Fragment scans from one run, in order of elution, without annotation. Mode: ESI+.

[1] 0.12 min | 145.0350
ion at 122.0191, 100
ion at 121.9661, 11
ion at 102.9703, 5
ion at 97.0076, 11
ion at 84.9597, 13

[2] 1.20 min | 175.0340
ion at 175.0341, 12
ion at 147.0635, 14
ion at 146.0598, 100
ion at 143.1348, 7
ion at 133.9267, 9
ion at 125.0026, 9

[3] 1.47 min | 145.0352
ion at 122.0191, 100
ion at 121.9659, 8
ion at 97.0076, 8
ion at 84.9597, 11

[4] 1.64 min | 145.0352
ion at 122.0191, 100
ion at 121.9661, 8
ion at 97.0076, 11
ion at 84.9597, 14

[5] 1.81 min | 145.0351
ion at 122.0191, 100
ion at 121.9660, 7
ion at 97.0074, 10
ion at 84.9597, 12

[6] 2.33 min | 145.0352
ion at 122.0191, 100
ion at 121.9661, 14
ion at 97.0074, 10
ion at 84.9597, 10

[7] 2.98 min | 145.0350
ion at 122.0191, 100
ion at 121.9660, 19
ion at 118.0647, 6
ion at 97.0077, 9
ion at 84.9597, 7
ion at 62.9293, 4

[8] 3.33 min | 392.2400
ion at 392.2396, 100
ion at 373.2252, 86
ion at 120.0808, 23
ion at 86.0968, 29

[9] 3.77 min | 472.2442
ion at 347.1595, 27
ion at 303.1702, 25
ion at 180.1018, 100
ion at 168.0662, 9
ion at 124.0756, 7

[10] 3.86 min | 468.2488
ion at 468.2519, 30
ion at 381.4435, 7
ion at 345.1754, 7
ion at 344.1731, 100
ion at 343.1651, 31
ion at 285.1591, 8
ion at 244.0492, 7
ion at 241.2597, 5
ion at 178.2291, 7
ion at 170.1058, 7
ion at 128.8793, 6
ion at 89.0999, 5

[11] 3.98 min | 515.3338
ion at 515.3347, 100
ion at 490.9063, 5
ion at 309.1011, 4
ion at 133.0487, 4
ion at 101.8939, 4
ion at 68.9841, 3

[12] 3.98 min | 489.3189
ion at 489.3163, 100
ion at 286.2806, 10
ion at 184.9520, 7
ion at 54.9977, 5

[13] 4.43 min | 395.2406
ion at 395.2417, 100
ion at 377.2275, 10
ion at 254.0164, 5
ion at 127.0120, 5
ion at 80.9474, 5
ion at 62.9884, 4
ion at 59.0160, 4

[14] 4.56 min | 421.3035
ion at 421.3034, 100
ion at 315.1666, 20
ion at 297.8240, 2
ion at 250.7652, 2

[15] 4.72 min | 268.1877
ion at 268.1876, 100
ion at 250.1776, 68
ion at 116.0317, 6
ion at 80.9480, 6
ion at 54.9436, 5

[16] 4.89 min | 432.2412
ion at 428.2423, 13
ion at 427.2366, 100
ion at 409.2253, 76
ion at 351.9901, 6
ion at 318.3696, 7
ion at 234.1076, 6
ion at 221.0490, 6
ion at 172.0961, 7
ion at 114.9567, 6

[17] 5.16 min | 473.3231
ion at 473.3233, 100
ion at 449.2570, 3
ion at 432.2520, 3
ion at 431.2461, 3
ion at 95.0853, 2
ion at 80.9479, 48

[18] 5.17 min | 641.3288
ion at 355.2113, 5
ion at 349.1500, 7
ion at 337.1490, 72
ion at 315.1663, 19
ion at 224.0654, 100
ion at 212.0657, 32

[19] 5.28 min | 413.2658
ion at 413.2632, 100
ion at 400.8038, 7
ion at 395.2924, 11
ion at 367.2978, 8
ion at 107.0851, 11
ion at 81.0699, 7
ion at 79.0211, 6

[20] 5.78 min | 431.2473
ion at 431.2461, 100
ion at 414.2412, 8
ion at 413.2362, 72
ion at 395.2247, 9
ion at 339.7351, 4
ion at 290.1286, 4
ion at 69.9147, 4

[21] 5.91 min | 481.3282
ion at 481.3292, 100
ion at 449.8620, 7
ion at 241.8044, 5
ion at 184.0737, 7
ion at 116.0022, 5
ion at 104.1068, 11
ion at 62.0582, 5

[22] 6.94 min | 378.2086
ion at 372.3514, 6
ion at 361.2740, 9
ion at 355.1930, 53
ion at 353.1721, 6
ion at 337.1823, 100
ion at 335.1656, 41
ion at 184.8395, 6
ion at 123.0440, 9
ion at 68.9826, 4

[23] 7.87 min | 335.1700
ion at 335.1659, 100
ion at 333.1504, 29
ion at 331.1363, 7
ion at 268.0281, 7
ion at 264.7564, 6
ion at 259.2435, 7
ion at 123.1452, 6
ion at 114.8772, 6

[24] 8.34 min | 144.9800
ion at 121.9660, 100
ion at 103.9554, 12
ion at 62.9294, 20

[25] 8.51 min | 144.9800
ion at 121.9660, 100
ion at 103.9555, 13
ion at 62.9294, 20

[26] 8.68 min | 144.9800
ion at 121.9660, 100
ion at 103.9554, 13
ion at 62.9294, 20

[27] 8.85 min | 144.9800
ion at 121.9660, 100
ion at 103.9554, 12
ion at 62.9294, 17

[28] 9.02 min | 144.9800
ion at 144.9820, 4
ion at 121.9660, 100
ion at 103.9554, 13
ion at 62.9294, 19

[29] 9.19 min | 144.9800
ion at 144.9820, 4
ion at 121.9660, 100
ion at 103.9554, 13
ion at 62.9294, 21

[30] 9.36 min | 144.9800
ion at 121.9660, 100
ion at 103.9555, 11
ion at 62.9294, 18

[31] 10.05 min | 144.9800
ion at 121.9661, 100
ion at 103.9556, 12
ion at 62.9294, 20

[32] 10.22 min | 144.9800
ion at 121.9661, 100
ion at 103.9553, 14
ion at 62.9294, 20

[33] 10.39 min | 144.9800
ion at 121.9661, 100
ion at 103.9555, 12
ion at 62.9294, 22

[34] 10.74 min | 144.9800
ion at 121.9661, 100
ion at 103.9555, 12
ion at 62.9294, 17

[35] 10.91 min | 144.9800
ion at 121.9661, 100
ion at 103.9556, 11
ion at 62.9294, 20

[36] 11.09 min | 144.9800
ion at 121.9661, 100
ion at 103.9555, 13
ion at 62.9294, 18

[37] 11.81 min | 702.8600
ion at 362.9264, 12
ion at 226.9513, 100
ion at 158.9639, 57
ion at 90.9766, 57

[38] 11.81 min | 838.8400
ion at 430.9122, 4
ion at 362.9270, 15
ion at 294.9408, 5
ion at 226.9516, 100
ion at 158.9640, 58
ion at 90.9767, 48

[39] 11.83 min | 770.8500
ion at 487.8101, 5
ion at 430.9112, 5
ion at 362.9261, 17
ion at 226.9512, 100
ion at 187.0482, 4
ion at 158.9640, 65
ion at 90.9766, 50

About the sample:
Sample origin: Rattus
MS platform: Q Exactive
Preparation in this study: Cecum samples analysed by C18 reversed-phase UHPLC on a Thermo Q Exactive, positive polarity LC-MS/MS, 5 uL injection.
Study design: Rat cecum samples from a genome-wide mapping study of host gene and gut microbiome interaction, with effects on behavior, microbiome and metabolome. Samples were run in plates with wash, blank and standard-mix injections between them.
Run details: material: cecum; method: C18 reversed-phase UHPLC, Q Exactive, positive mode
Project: SEED - Rat Cecum
Keywords: SEED, CMI, rat, cecum
MassIVE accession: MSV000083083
